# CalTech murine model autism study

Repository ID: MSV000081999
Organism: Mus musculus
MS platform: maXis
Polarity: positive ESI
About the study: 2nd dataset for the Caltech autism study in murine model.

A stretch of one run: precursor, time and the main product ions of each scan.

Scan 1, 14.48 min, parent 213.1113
[81.0658,4]
[130.0825,37]
[145.0217,10]
[153.0701,8]
[154.0662,9]
[168.0609,13]
[172.9144,5]
[173.0955,22]
[185.0998,13]
[188.9686,10]
[195.1266,10]
[199.1104,14]
[213.1110,100]

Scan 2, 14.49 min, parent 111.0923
[88.0029,8]
[97.0086,21]
[98.0021,8]
[100.0120,7]
[106.0147,6]
[108.0151,8]
[111.0922,100]

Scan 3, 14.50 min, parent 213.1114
[130.0847,10]
[171.0947,6]
[195.1222,3]
[197.1034,6]
[206.0210,6]
[213.1119,100]

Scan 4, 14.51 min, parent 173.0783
[130.0547,5]
[173.0800,100]

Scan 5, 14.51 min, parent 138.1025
[121.0769,9]
[138.1018,100]

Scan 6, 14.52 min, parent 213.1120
[85.1010,2]
[112.0750,2]
[119.0658,7]
[130.0864,4]
[173.0987,7]
[195.1276,6]
[213.1147,100]

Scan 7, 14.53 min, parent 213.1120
[108.0789,6]
[111.0349,5]
[130.0841,19]
[131.0923,7]
[133.0722,4]
[154.0472,4]
[170.0813,3]
[172.0881,5]
[175.1039,3]
[187.2042,7]
[198.0853,5]
[213.1098,100]

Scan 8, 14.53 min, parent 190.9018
[87.9809,66]
[104.0063,69]
[109.0604,72]
[124.0875,97]
[133.0636,69]
[145.0215,44]
[148.9328,78]
[149.9307,100]
[150.0639,66]
[150.1032,72]
[151.0730,69]
[170.0816,97]
[173.0836,84]
[180.0108,97]

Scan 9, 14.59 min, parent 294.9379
[90.9774,41]
[158.9045,4]
[158.9651,46]
[162.0524,9]
[190.1160,6]
[226.8423,3]
[226.9513,100]
[227.9563,3]
[235.2469,5]
[237.1188,6]
[250.1328,4]
[254.0879,6]
[266.0806,4]
[291.1648,3]
[293.0288,3]
[293.0862,5]
[293.2205,11]

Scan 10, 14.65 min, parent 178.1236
[91.0552,2]
[119.0485,16]
[119.0769,2]
[120.0806,1]
[123.0757,2]
[137.1118,3]
[138.1071,2]
[139.0827,2]
[139.9259,1]
[149.0847,2]
[178.1234,100]

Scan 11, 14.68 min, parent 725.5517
[86.0973,7]
[93.0714,4]
[95.0881,7]
[146.9827,9]
[149.1321,5]
[164.0089,5]
[184.0721,11]
[226.9532,10]
[252.8727,6]
[264.2690,5]
[280.2730,6]
[320.8560,5]
[337.2730,17]
[338.3049,4]
[361.2739,19]
[362.2838,8]
[363.2919,4]
[364.2627,11]
[430.9191,11]
[503.4889,4]
[522.5275,5]
[542.4911,26]
[543.4969,12]
[544.5116,4]
[545.4539,5]
[545.5081,4]
[583.5089,4]
[585.5233,6]
[666.4850,20]
[667.4933,12]
[668.4943,13]
[685.6230,4]
[722.5082,7]
[722.6011,5]
[723.5162,6]
[725.5554,100]

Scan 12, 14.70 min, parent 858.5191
[118.0929,4]
[120.9657,9]
[144.0649,6]
[184.0737,7]
[200.9489,4]
[203.0500,5]
[207.9953,28]
[226.9519,8]
[245.2180,4]
[283.0197,100]
[284.0162,13]
[285.0354,4]
[313.2744,12]
[328.1633,6]
[344.2737,5]
[366.1120,5]
[415.2201,6]
[542.4814,6]
[575.4931,7]
[576.5107,11]
[597.4856,8]
[598.4876,8]
[599.5009,34]
[600.5109,10]
[601.5179,27]
[602.5158,4]
[651.5267,7]
[673.5151,6]
[725.5582,12]
[769.4617,5]
[771.4969,10]
[790.5226,6]
[854.4824,6]
[855.4734,6]
[856.5036,12]
[858.5228,66]

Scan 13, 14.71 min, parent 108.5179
[79.0010,15]
[84.9957,14]
[88.0041,16]
[98.0136,100]
[98.9571,9]
[106.0155,10]

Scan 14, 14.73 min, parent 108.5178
[76.9348,6]
[86.0073,8]
[87.0067,17]
[88.0046,17]
[96.0107,7]
[97.0078,7]
[98.0144,100]
[98.9470,6]
[105.0024,8]
[106.0171,17]

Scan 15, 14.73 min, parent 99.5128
[87.0009,5]
[88.0048,36]
[89.0029,10]
[90.0051,2]
[92.9480,4]
[96.0088,3]
[97.0101,100]
[98.0098,11]

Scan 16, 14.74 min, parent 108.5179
[89.0003,9]
[95.0102,21]
[96.0114,9]
[97.0095,27]
[97.9464,11]
[98.0135,100]
[98.0573,11]
[98.9505,7]
[101.9480,8]
[104.9883,10]
[105.0110,11]

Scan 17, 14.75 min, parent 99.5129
[79.0004,3]
[83.9965,7]
[87.0045,3]
[88.0050,44]
[89.0028,5]
[92.9487,7]
[97.0105,100]
[97.0556,2]
[97.0648,2]
[98.0087,11]

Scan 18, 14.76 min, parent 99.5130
[74.9387,6]
[78.9994,4]
[87.0056,9]
[87.9736,3]
[88.0052,24]
[88.0440,3]
[89.0031,14]
[92.9282,4]
[92.9506,2]
[96.0098,6]
[96.9459,2]
[97.0104,100]
[97.1115,3]
[98.0071,26]

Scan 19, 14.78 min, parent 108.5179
[78.0136,27]
[79.0003,5]
[79.0236,4]
[86.0047,5]
[87.0043,10]
[88.0056,15]
[89.0086,3]
[95.0114,7]
[95.0318,3]
[96.0084,5]
[97.0087,16]
[98.0138,100]
[100.0141,6]
[104.0085,4]
[106.0146,20]

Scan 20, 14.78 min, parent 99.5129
[78.9995,2]
[88.0052,43]
[89.0031,10]
[96.0110,4]
[97.0101,100]
[98.0072,19]

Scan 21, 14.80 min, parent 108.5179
[78.0158,19]
[79.0219,4]
[86.0071,26]
[87.0055,53]
[87.0887,3]
[87.1066,3]
[88.0033,11]
[89.0095,10]
[95.0148,11]
[96.0100,14]
[97.0101,20]
[98.0138,100]
[98.9498,5]
[100.0127,7]
[104.0212,3]
[105.0096,5]
[106.0155,11]

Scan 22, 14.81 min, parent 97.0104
[77.0048,10]
[77.9998,10]
[79.0175,10]
[79.9382,5]
[85.0080,27]
[86.0046,12]
[87.0036,100]
[87.0899,11]
[88.0037,29]
[90.0052,11]
[93.9879,9]
[94.0193,8]
[95.0139,19]
[97.0106,92]

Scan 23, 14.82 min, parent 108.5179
[77.0018,4]
[77.9999,7]
[78.0149,6]
[86.0070,25]
[87.0045,52]
[88.0051,5]
[95.0110,17]
[96.0101,59]
[97.0099,8]
[98.0137,100]
[98.9509,3]
[99.0147,3]
[99.9495,7]
[104.0213,4]
[105.0113,6]
[106.0153,7]
[107.0179,5]

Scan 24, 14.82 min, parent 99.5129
[74.9390,3]
[79.0000,8]
[87.0052,40]
[88.0049,47]
[89.0032,6]
[90.9481,3]
[92.9503,3]
[95.0085,4]
[96.0104,46]
[97.0102,100]
[98.0077,26]

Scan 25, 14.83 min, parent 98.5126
[77.9994,4]
[78.9984,2]
[86.0071,4]
[87.0047,100]
[88.0044,12]
[95.0126,5]
[96.0099,75]
[97.0105,27]

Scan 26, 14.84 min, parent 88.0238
[76.9994,6]
[77.9244,8]
[77.9984,5]
[82.9987,6]
[86.0071,100]
[86.0466,6]
[86.0718,3]

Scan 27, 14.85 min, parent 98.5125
[77.9992,13]
[86.0080,8]
[87.0049,100]
[88.0060,6]
[90.9479,4]
[95.0111,7]
[96.0099,88]
[97.0106,13]

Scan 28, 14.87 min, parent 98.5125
[77.9998,8]
[86.0078,5]
[87.0049,100]
[90.9475,3]
[95.0115,4]
[96.0094,91]
[97.0098,5]

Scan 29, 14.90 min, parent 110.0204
[78.0001,11]
[86.0071,7]
[87.0048,100]
[90.9477,2]
[95.0121,4]
[96.0098,55]
[97.0103,3]
[98.0142,6]
[99.0135,27]
[99.9481,5]
[105.0149,7]
[108.0197,3]
[110.0203,3]

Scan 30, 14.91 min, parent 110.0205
[78.0000,10]
[86.0071,6]
[87.0048,100]
[90.9477,3]
[95.0119,4]
[96.0099,70]
[98.0140,5]
[99.0137,34]
[99.9489,6]
[105.0151,7]
[108.0186,4]
[110.0205,2]

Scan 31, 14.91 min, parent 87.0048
[77.9979,5]
[79.0022,6]
[87.0050,100]

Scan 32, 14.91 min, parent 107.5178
[78.9843,11]
[79.0219,25]
[86.0067,100]
[87.0074,20]
[93.9738,10]
[95.0113,33]
[96.0088,29]
[97.9524,16]
[98.9524,11]
[104.0201,8]
[104.8866,10]
[104.9994,17]
[106.0058,19]

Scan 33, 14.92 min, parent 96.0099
[85.0062,35]
[86.0046,45]
[87.0051,100]
[89.9382,27]
[90.9502,28]
[96.0069,41]

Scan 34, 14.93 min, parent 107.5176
[79.0209,44]
[84.0169,17]
[86.0057,100]
[87.0061,34]
[93.0074,14]
[95.0126,76]
[97.9507,31]
[97.9858,25]
[104.0187,14]
[105.0124,13]
[105.1426,22]
[105.9997,52]

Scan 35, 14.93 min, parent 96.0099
[86.0068,55]
[87.0051,44]
[87.9066,16]
[89.9383,14]
[90.9492,18]
[92.9981,17]
[96.0105,100]

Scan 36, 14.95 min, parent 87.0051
[74.9394,3]
[77.0017,1]
[77.9998,8]
[81.9374,2]
[84.9605,8]
[87.0050,100]

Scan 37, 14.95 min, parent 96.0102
[78.0003,9]
[86.0071,23]
[87.0047,100]
[88.9537,3]
[90.9472,13]
[96.0104,50]

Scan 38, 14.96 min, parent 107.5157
[77.9998,10]
[86.0077,20]
[87.0052,100]
[90.9475,11]
[95.0123,10]
[96.0104,58]
[97.9540,3]
[99.9485,16]
[100.9439,2]
[105.0154,5]

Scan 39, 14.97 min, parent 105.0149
[75.9495,56]
[78.0144,54]
[79.0216,100]
[79.0557,28]
[81.0140,41]
[84.9607,64]
[85.9157,24]
[86.0074,62]
[87.0066,56]
[87.9074,62]
[90.0206,23]
[90.9485,94]
[91.9557,60]
[96.0099,34]
[97.0112,26]
[98.0096,24]
[99.9490,26]
[102.9488,63]
[103.0173,59]
[103.0503,24]
[105.0149,21]

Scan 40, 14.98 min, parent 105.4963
[79.0251,92]
[81.0135,74]
[87.0066,95]
[87.9267,42]
[90.9488,90]
[94.0149,88]
[95.9641,40]
[96.0111,43]
[97.9330,36]
[97.9562,88]
[97.9841,100]
[98.9466,51]
[100.9467,69]
[103.9534,60]

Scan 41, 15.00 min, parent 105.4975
[74.9440,26]
[87.0048,29]
[87.9073,54]
[89.9383,38]
[90.9481,100]
[91.9574,22]
[94.0117,22]
[95.9933,26]
[96.0091,26]
[96.9906,26]
[97.9840,21]
[103.0220,46]
[103.9951,19]

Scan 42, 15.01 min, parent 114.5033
[89.9508,2]
[90.9482,100]
[91.0032,4]
[91.9501,3]
[92.9490,2]
[97.9732,2]
[99.0078,3]
[100.0066,3]
[100.9439,27]
[102.9462,2]
[107.9518,2]
[108.9597,14]
